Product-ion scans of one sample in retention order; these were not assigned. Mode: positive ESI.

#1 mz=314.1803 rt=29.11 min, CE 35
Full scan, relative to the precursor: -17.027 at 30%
pico 286.356 intens. 100
pico 300.014 intens. 13
pico 227.906 intens. 11
pico 168.102 intens. 10
pico 298.948 intens. 7
pico 272.995 intens. 7
pico 284.013 intens. 5
pico 297.365 intens. 5
pico 270.126 intens. 4
pico 254.205 intens. 4
pico 305.017 intens. 4
pico 282.240 intens. 4
pico 256.114 intens. 4
pico 271.229 intens. 3

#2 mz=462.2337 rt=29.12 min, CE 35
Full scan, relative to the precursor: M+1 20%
pico 444.257 intens. 100
pico 166.001 intens. 94
pico 219.042 intens. 76
pico 381.101 intens. 27
pico 363.123 intens. 17
pico 345.160 intens. 13
pico 195.199 intens. 9
pico 296.797 intens. 8
pico 426.455 intens. 4
pico 425.810 intens. 4
pico 380.362 intens. 4
pico 192.994 intens. 3
pico 299.951 intens. 2

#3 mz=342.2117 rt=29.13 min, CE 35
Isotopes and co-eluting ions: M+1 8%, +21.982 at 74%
pico 134.974 intens. 100
pico 296.751 intens. 35
pico 324.365 intens. 32
pico 314.366 intens. 30
pico 116.980 intens. 12
pico 180.048 intens. 5
pico 296.083 intens. 4
pico 323.219 intens. 2

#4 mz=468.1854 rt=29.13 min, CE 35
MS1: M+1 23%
pico 166.052 intens. 100
pico 350.137 intens. 25
pico 288.319 intens. 18
pico 289.092 intens. 17
pico 450.235 intens. 17
pico 306.200 intens. 16
pico 270.249 intens. 10
pico 404.166 intens. 8
pico 414.376 intens. 8
pico 252.186 intens. 8
pico 271.036 intens. 8
pico 375.888 intens. 7
pico 422.176 intens. 7
pico 336.096 intens. 6

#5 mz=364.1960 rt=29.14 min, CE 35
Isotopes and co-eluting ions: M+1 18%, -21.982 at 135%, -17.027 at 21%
pico 185.040 intens. 100
pico 202.162 intens. 74
pico 345.952 intens. 66
pico 278.063 intens. 61
pico 167.099 intens. 57
pico 319.998 intens. 39
pico 216.275 intens. 25
pico 121.031 intens. 24
pico 346.790 intens. 16
pico 195.129 intens. 14
pico 290.068 intens. 14
pico 287.247 intens. 14
pico 298.247 intens. 12
pico 217.075 intens. 12

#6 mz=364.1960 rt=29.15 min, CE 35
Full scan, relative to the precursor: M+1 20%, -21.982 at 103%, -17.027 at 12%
pico 184.955 intens. 100
pico 202.062 intens. 65
pico 278.078 intens. 64
pico 320.185 intens. 52
pico 346.193 intens. 49
pico 166.992 intens. 49
pico 250.154 intens. 12
pico 149.052 intens. 12
pico 319.346 intens. 10
pico 258.265 intens. 10
pico 347.006 intens. 10
pico 290.001 intens. 9
pico 355.145 intens. 9
pico 321.213 intens. 9

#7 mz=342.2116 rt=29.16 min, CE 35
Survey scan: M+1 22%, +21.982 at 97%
pico 134.901 intens. 100
pico 324.278 intens. 23
pico 117.004 intens. 11
pico 297.137 intens. 8
pico 180.103 intens. 6
pico 323.339 intens. 2

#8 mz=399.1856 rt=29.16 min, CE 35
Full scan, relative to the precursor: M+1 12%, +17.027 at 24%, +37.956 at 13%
pico 381.246 intens. 100
pico 382.329 intens. 23
pico 237.081 intens. 19
pico 371.418 intens. 16
pico 309.841 intens. 15
pico 380.404 intens. 13
pico 377.175 intens. 11
pico 354.148 intens. 10
pico 299.037 intens. 9
pico 234.120 intens. 9
pico 283.108 intens. 8
pico 272.895 intens. 8
pico 297.072 intens. 8
pico 252.160 intens. 8

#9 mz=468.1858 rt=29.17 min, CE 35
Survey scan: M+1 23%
pico 166.094 intens. 100
pico 450.258 intens. 33
pico 306.208 intens. 31
pico 350.143 intens. 24
pico 270.284 intens. 24
pico 458.931 intens. 9
pico 414.398 intens. 9
pico 436.167 intens. 8
pico 148.971 intens. 8
pico 178.181 intens. 7
pico 451.274 intens. 6
pico 321.203 intens. 6
pico 441.956 intens. 5
pico 448.446 intens. 5

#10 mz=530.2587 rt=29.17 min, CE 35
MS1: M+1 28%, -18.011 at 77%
pico 165.992 intens. 100
pico 512.051 intens. 31
pico 167.054 intens. 11
pico 411.968 intens. 4
pico 346.878 intens. 3
pico 508.973 intens. 3
pico 469.857 intens. 3
pico 484.148 intens. 3
pico 368.142 intens. 2
pico 431.519 intens. 2
pico 329.134 intens. 2
pico 302.344 intens. 2
pico 186.990 intens. 2

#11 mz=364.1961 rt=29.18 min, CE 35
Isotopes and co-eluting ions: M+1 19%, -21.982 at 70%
pico 184.994 intens. 100
pico 355.283 intens. 42
pico 346.114 intens. 35
pico 202.203 intens. 33
pico 167.133 intens. 27
pico 328.288 intens. 20
pico 318.073 intens. 17
pico 277.876 intens. 10
pico 320.069 intens. 9
pico 347.418 intens. 9
pico 258.195 intens. 7
pico 319.001 intens. 7
pico 183.979 intens. 7
pico 250.130 intens. 6

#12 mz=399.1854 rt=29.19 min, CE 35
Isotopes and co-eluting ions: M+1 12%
pico 381.274 intens. 100
pico 371.402 intens. 16
pico 172.210 intens. 13
pico 363.128 intens. 13
pico 313.082 intens. 12
pico 237.128 intens. 10
pico 353.230 intens. 10
pico 266.874 intens. 9
pico 226.252 intens. 7
pico 318.792 intens. 7
pico 341.348 intens. 7
pico 324.162 intens. 7
pico 382.357 intens. 7
pico 174.925 intens. 7

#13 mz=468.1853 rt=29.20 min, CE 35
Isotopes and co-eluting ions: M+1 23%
pico 165.982 intens. 100
pico 288.976 intens. 30
pico 450.194 intens. 26
pico 306.018 intens. 7
pico 265.280 intens. 6
pico 321.187 intens. 5
pico 271.169 intens. 5
pico 134.019 intens. 5
pico 350.069 intens. 4
pico 432.146 intens. 4
pico 252.039 intens. 4
pico 148.856 intens. 4
pico 166.958 intens. 4
pico 234.042 intens. 4

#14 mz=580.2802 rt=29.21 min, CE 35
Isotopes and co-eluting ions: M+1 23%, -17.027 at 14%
pico 239.113 intens. 100
pico 400.960 intens. 7

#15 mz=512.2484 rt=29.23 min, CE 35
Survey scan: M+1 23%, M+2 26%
pico 165.932 intens. 100
pico 494.093 intens. 5
pico 350.032 intens. 4
pico 336.193 intens. 3
pico 365.325 intens. 3

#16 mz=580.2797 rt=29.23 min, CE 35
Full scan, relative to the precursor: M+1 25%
pico 239.165 intens. 100
pico 401.007 intens. 7
pico 562.733 intens. 2

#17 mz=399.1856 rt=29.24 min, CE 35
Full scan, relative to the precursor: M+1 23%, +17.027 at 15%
pico 381.325 intens. 100
pico 173.092 intens. 22
pico 334.172 intens. 13
pico 371.237 intens. 12
pico 341.193 intens. 10
pico 355.368 intens. 10
pico 337.232 intens. 8
pico 311.144 intens. 7
pico 261.197 intens. 7
pico 363.117 intens. 7
pico 270.051 intens. 7
pico 335.195 intens. 6
pico 358.082 intens. 6
pico 382.148 intens. 6

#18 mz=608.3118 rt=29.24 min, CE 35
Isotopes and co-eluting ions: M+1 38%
pico 239.167 intens. 100
pico 400.757 intens. 3
pico 590.313 intens. 2

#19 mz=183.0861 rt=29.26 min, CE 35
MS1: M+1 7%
pico 164.982 intens. 100
pico 146.951 intens. 62
pico 141.888 intens. 14
pico 128.972 intens. 11
pico 68.931 intens. 3
pico 111.040 intens. 3
pico 98.991 intens. 2

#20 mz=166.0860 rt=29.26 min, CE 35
pico 120.006 intens. 100
pico 149.030 intens. 5

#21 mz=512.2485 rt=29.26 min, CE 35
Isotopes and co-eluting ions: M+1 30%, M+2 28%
pico 166.069 intens. 100
pico 394.196 intens. 10
pico 494.243 intens. 8
pico 421.801 intens. 4
pico 430.454 intens. 3
pico 429.747 intens. 3
pico 349.810 intens. 3
pico 495.261 intens. 3
pico 392.740 intens. 3
pico 332.997 intens. 2
pico 453.959 intens. 2
pico 426.177 intens. 2
pico 436.478 intens. 2

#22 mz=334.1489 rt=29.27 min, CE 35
pico 137.049 intens. 100
pico 316.111 intens. 9
pico 287.840 intens. 6
pico 247.981 intens. 5
pico 231.995 intens. 5
pico 304.259 intens. 4
pico 298.263 intens. 3
pico 275.079 intens. 3

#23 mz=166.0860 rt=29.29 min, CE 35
pico 119.972 intens. 100
pico 148.985 intens. 5

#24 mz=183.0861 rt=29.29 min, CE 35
pico 164.964 intens. 100
pico 146.965 intens. 61
pico 141.911 intens. 13
pico 128.973 intens. 11
pico 111.014 intens. 3
pico 68.914 intens. 3
pico 98.979 intens. 3

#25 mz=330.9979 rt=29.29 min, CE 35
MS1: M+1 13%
pico 312.375 intens. 100
pico 313.233 intens. 52
pico 289.892 intens. 27
pico 285.169 intens. 9
pico 252.926 intens. 9
pico 169.018 intens. 8
pico 168.054 intens. 7
pico 213.139 intens. 6
pico 150.896 intens. 6
pico 314.254 intens. 6
pico 301.118 intens. 5
pico 303.263 intens. 5
pico 101.977 intens. 5
pico 293.990 intens. 4

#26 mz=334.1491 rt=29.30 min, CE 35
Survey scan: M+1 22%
pico 136.940 intens. 100
pico 316.222 intens. 6
pico 304.138 intens. 3
pico 288.148 intens. 3
pico 179.991 intens. 3

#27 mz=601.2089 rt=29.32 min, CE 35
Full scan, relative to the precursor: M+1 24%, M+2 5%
pico 439.196 intens. 100
pico 486.459 intens. 19
pico 583.234 intens. 15
pico 440.082 intens. 6
pico 513.147 intens. 4
pico 469.049 intens. 4
pico 398.147 intens. 3
pico 515.616 intens. 3
pico 565.127 intens. 3
pico 389.257 intens. 3
pico 471.305 intens. 3
pico 548.024 intens. 2
pico 450.522 intens. 2
pico 472.310 intens. 2

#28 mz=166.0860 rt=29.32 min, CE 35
pico 119.942 intens. 100
pico 148.921 intens. 4

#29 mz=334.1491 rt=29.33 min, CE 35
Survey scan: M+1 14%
pico 136.971 intens. 100
pico 316.111 intens. 4
pico 179.990 intens. 3

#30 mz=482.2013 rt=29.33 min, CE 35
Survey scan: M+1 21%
pico 165.946 intens. 100
pico 464.137 intens. 11
pico 320.107 intens. 8
pico 437.182 intens. 4
pico 400.175 intens. 3
pico 297.204 intens. 3
pico 186.026 intens. 2
pico 390.980 intens. 2

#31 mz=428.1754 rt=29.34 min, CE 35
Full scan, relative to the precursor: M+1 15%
pico 320.989 intens. 100
pico 338.972 intens. 77
pico 338.370 intens. 20
pico 320.142 intens. 18
pico 162.908 intens. 16
pico 302.828 intens. 11
pico 409.412 intens. 7
pico 337.659 intens. 6
pico 410.277 intens. 5
pico 266.189 intens. 5
pico 144.957 intens. 5
pico 356.133 intens. 4
pico 216.846 intens. 2
pico 392.673 intens. 2

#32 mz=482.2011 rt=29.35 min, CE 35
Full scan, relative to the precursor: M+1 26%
pico 166.048 intens. 100
pico 320.271 intens. 11
pico 464.220 intens. 10
pico 364.116 intens. 3
pico 350.155 intens. 3

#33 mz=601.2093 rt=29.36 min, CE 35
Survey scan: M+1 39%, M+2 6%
pico 439.280 intens. 100
pico 486.379 intens. 16
pico 583.369 intens. 10
pico 469.305 intens. 7
pico 472.185 intens. 5
pico 357.097 intens. 3
pico 508.919 intens. 3
pico 555.307 intens. 2
pico 586.797 intens. 2
pico 536.750 intens. 2

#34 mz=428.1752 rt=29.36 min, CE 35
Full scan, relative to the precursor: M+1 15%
pico 320.838 intens. 100
pico 338.973 intens. 78
pico 338.180 intens. 18
pico 320.031 intens. 17
pico 162.962 intens. 15
pico 303.018 intens. 6
pico 144.949 intens. 4
pico 266.180 intens. 4
pico 410.276 intens. 3
pico 355.981 intens. 3
pico 216.958 intens. 2
pico 176.923 intens. 2
pico 252.140 intens. 2

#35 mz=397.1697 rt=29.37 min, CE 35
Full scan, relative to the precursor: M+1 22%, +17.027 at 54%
pico 379.224 intens. 100
pico 380.213 intens. 32
pico 235.148 intens. 31
pico 388.104 intens. 24
pico 337.228 intens. 16
pico 341.309 intens. 16
pico 368.329 intens. 15
pico 291.043 intens. 14
pico 365.240 intens. 13
pico 129.914 intens. 13
pico 268.113 intens. 13
pico 280.210 intens. 12
pico 351.019 intens. 12
pico 201.047 intens. 9

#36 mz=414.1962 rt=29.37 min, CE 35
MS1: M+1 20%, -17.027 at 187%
pico 396.352 intens. 100
pico 136.128 intens. 31
pico 291.064 intens. 29
pico 252.200 intens. 25
pico 378.017 intens. 19
pico 369.078 intens. 17
pico 166.091 intens. 16
pico 249.215 intens. 16
pico 352.384 intens. 13
pico 405.672 intens. 13
pico 217.124 intens. 9
pico 368.301 intens. 8
pico 382.666 intens. 7
pico 397.331 intens. 7

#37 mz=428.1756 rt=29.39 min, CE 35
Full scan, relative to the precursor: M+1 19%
pico 338.939 intens. 100
pico 320.903 intens. 88
pico 320.237 intens. 25
pico 410.106 intens. 14
pico 162.986 intens. 13
pico 338.018 intens. 10
pico 302.747 intens. 9
pico 144.897 intens. 5
pico 319.292 intens. 4
pico 158.965 intens. 4
pico 268.979 intens. 4
pico 356.176 intens. 4
pico 234.880 intens. 4
pico 266.098 intens. 3

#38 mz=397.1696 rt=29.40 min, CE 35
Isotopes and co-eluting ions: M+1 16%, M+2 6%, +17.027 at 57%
pico 378.759 intens. 100
pico 379.378 intens. 96
pico 380.261 intens. 57
pico 351.072 intens. 37
pico 361.202 intens. 30
pico 355.939 intens. 22
pico 228.877 intens. 22
pico 281.193 intens. 21
pico 337.854 intens. 21
pico 310.372 intens. 16
pico 322.234 intens. 15
pico 305.902 intens. 14
pico 194.133 intens. 14
pico 258.943 intens. 14

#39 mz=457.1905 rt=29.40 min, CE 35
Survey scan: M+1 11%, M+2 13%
pico 439.144 intens. 100
pico 339.196 intens. 66
pico 321.049 intens. 48
pico 295.072 intens. 17
pico 324.963 intens. 15
pico 276.908 intens. 12
pico 440.143 intens. 12
pico 411.141 intens. 12
pico 421.782 intens. 11
pico 293.095 intens. 10
pico 302.287 intens. 10
pico 448.014 intens. 9
pico 413.124 intens. 8
pico 323.038 intens. 8

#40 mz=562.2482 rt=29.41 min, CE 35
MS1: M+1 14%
pico 396.797 intens. 100
pico 229.060 intens. 85
pico 198.932 intens. 42
pico 166.002 intens. 40
pico 294.878 intens. 35
pico 298.014 intens. 19
pico 259.075 intens. 13
pico 360.430 intens. 13
pico 246.991 intens. 12
pico 546.588 intens. 11
pico 544.280 intens. 10
pico 400.066 intens. 9
pico 361.249 intens. 9
pico 430.213 intens. 8

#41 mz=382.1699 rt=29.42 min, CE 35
pico 220.189 intens. 100
pico 364.285 intens. 17
pico 166.855 intens. 8
pico 174.846 intens. 5
pico 156.860 intens. 4
pico 354.301 intens. 2

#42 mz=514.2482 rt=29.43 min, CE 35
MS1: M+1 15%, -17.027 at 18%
pico 166.131 intens. 100
pico 496.195 intens. 57
pico 382.214 intens. 46
pico 295.023 intens. 45
pico 244.030 intens. 30
pico 352.136 intens. 29
pico 349.243 intens. 29
pico 497.164 intens. 25
pico 486.692 intens. 25
pico 504.762 intens. 24
pico 375.738 intens. 22
pico 219.910 intens. 21
pico 364.939 intens. 17
pico 266.112 intens. 17

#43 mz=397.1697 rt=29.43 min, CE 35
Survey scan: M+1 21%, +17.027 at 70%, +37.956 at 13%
pico 379.276 intens. 100
pico 369.298 intens. 36
pico 380.075 intens. 32
pico 228.914 intens. 22
pico 351.024 intens. 20
pico 245.226 intens. 17
pico 234.064 intens. 17
pico 159.110 intens. 17
pico 271.163 intens. 16
pico 268.326 intens. 16
pico 216.981 intens. 15
pico 338.211 intens. 14
pico 377.684 intens. 13
pico 318.114 intens. 12

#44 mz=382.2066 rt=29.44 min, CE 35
pico 220.080 intens. 100
pico 167.031 intens. 6
pico 202.182 intens. 5
pico 174.949 intens. 5
pico 156.948 intens. 3
pico 166.171 intens. 3
pico 346.254 intens. 3
pico 149.091 intens. 2

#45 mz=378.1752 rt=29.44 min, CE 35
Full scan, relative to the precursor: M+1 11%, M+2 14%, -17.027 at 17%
pico 360.756 intens. 100
pico 136.969 intens. 23
pico 180.862 intens. 17
pico 343.001 intens. 16
pico 275.958 intens. 15
pico 216.112 intens. 12
pico 217.229 intens. 11
pico 190.986 intens. 11
pico 289.273 intens. 7
pico 197.998 intens. 7
pico 277.183 intens. 5
pico 238.152 intens. 5
pico 346.407 intens. 4
pico 307.065 intens. 4

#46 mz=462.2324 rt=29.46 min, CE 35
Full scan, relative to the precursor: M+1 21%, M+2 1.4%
pico 165.983 intens. 100
pico 296.752 intens. 6
pico 134.982 intens. 4
pico 444.244 intens. 3
pico 219.040 intens. 3
pico 193.028 intens. 2

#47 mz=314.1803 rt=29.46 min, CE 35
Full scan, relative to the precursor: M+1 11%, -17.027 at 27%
pico 134.988 intens. 100
pico 295.689 intens. 60
pico 285.770 intens. 24
pico 300.026 intens. 14
pico 304.871 intens. 13
pico 268.058 intens. 11
pico 283.274 intens. 10
pico 278.747 intens. 10
pico 212.020 intens. 9
pico 269.279 intens. 8
pico 272.314 intens. 7
pico 307.233 intens. 7
pico 253.181 intens. 6
pico 172.826 intens. 5

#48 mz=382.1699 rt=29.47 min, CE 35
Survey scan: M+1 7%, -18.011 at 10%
pico 220.041 intens. 100
pico 364.225 intens. 10
pico 167.011 intens. 9
pico 174.977 intens. 6
pico 345.892 intens. 6
pico 157.060 intens. 3
pico 363.410 intens. 3
pico 364.966 intens. 2
pico 354.148 intens. 2
pico 328.818 intens. 2
pico 226.079 intens. 2
pico 185.039 intens. 2

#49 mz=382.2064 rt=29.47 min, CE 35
pico 220.068 intens. 100
pico 364.218 intens. 18
pico 167.213 intens. 6
pico 346.224 intens. 5
pico 174.941 intens. 4
pico 202.066 intens. 3
pico 347.054 intens. 2

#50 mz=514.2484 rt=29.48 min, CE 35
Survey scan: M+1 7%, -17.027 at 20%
pico 166.055 intens. 100
pico 496.185 intens. 95
pico 478.822 intens. 49
pico 431.191 intens. 42
pico 382.344 intens. 33
pico 460.921 intens. 25
pico 368.225 intens. 19
pico 497.074 intens. 19
pico 316.082 intens. 17
pico 468.293 intens. 17
pico 195.079 intens. 16
pico 397.392 intens. 13
pico 352.303 intens. 12
pico 335.211 intens. 12

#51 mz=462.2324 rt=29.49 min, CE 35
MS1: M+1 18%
pico 165.952 intens. 100
pico 296.731 intens. 7
pico 269.217 intens. 4
pico 134.952 intens. 3
pico 444.244 intens. 3

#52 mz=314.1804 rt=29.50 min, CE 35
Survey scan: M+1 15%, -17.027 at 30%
pico 296.702 intens. 100
pico 134.988 intens. 21
pico 295.861 intens. 11
pico 279.098 intens. 2
pico 272.922 intens. 2
pico 278.256 intens. 2
pico 285.874 intens. 2
pico 291.314 intens. 2

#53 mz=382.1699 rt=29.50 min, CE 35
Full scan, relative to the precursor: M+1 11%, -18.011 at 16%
pico 220.127 intens. 100
pico 364.234 intens. 15
pico 166.980 intens. 6
pico 328.293 intens. 4
pico 335.947 intens. 3
pico 174.934 intens. 3
pico 202.055 intens. 2

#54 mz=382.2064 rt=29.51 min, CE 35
pico 220.088 intens. 100
pico 364.261 intens. 14
pico 167.040 intens. 8
pico 201.999 intens. 4
pico 346.325 intens. 2

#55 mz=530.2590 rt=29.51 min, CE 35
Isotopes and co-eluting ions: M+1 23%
pico 166.013 intens. 100
pico 167.092 intens. 12
pico 311.028 intens. 6
pico 512.088 intens. 5
pico 328.193 intens. 3
pico 329.029 intens. 2
pico 293.084 intens. 2

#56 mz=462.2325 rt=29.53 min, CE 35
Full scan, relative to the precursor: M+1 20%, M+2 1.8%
pico 166.047 intens. 100
pico 134.840 intens. 4
pico 269.292 intens. 4
pico 444.379 intens. 2
pico 207.111 intens. 2

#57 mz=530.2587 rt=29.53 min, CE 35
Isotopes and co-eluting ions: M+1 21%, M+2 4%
pico 165.943 intens. 100
pico 167.010 intens. 14
pico 311.031 intens. 8
pico 511.987 intens. 5
pico 328.005 intens. 3
pico 329.038 intens. 3

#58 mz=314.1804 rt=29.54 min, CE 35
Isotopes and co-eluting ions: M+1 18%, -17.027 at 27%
pico 295.907 intens. 100
pico 134.996 intens. 59
pico 279.047 intens. 40
pico 278.264 intens. 27
pico 181.132 intens. 13
pico 241.902 intens. 10
pico 270.157 intens. 9
pico 152.113 intens. 8
pico 269.189 intens. 8
pico 283.074 intens. 8
pico 169.075 intens. 7
pico 232.929 intens. 7
pico 272.087 intens. 7
pico 273.035 intens. 7

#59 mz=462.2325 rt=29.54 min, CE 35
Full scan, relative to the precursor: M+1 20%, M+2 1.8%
pico 166.043 intens. 100
pico 167.112 intens. 100
pico 445.140 intens. 40
pico 296.820 intens. 9
pico 287.067 intens. 9
pico 301.044 intens. 8
pico 297.870 intens. 7
pico 348.373 intens. 7
pico 235.129 intens. 5
pico 269.110 intens. 4
pico 135.065 intens. 4
pico 417.136 intens. 4
pico 136.068 intens. 3
pico 427.049 intens. 3

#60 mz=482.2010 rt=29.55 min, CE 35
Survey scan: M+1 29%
pico 166.008 intens. 100
pico 167.122 intens. 66
pico 465.262 intens. 50
pico 472.264 intens. 16
pico 447.405 intens. 13
pico 321.039 intens. 11
pico 460.785 intens. 10
pico 417.225 intens. 7
pico 437.156 intens. 6
pico 439.297 intens. 6
pico 345.361 intens. 5
pico 442.244 intens. 5
pico 302.273 intens. 4
pico 473.859 intens. 4

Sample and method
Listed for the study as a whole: Petroselinum crispum, blank sample
MS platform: LTQ-FT (Thermo Fisher Scientific)
Run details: tissue: shoot; treatment: greenhouse grown, 34S labeled; cultivar: Paramount; organism: Petroselinum crispum
Project: LC-MS analysis of parsley
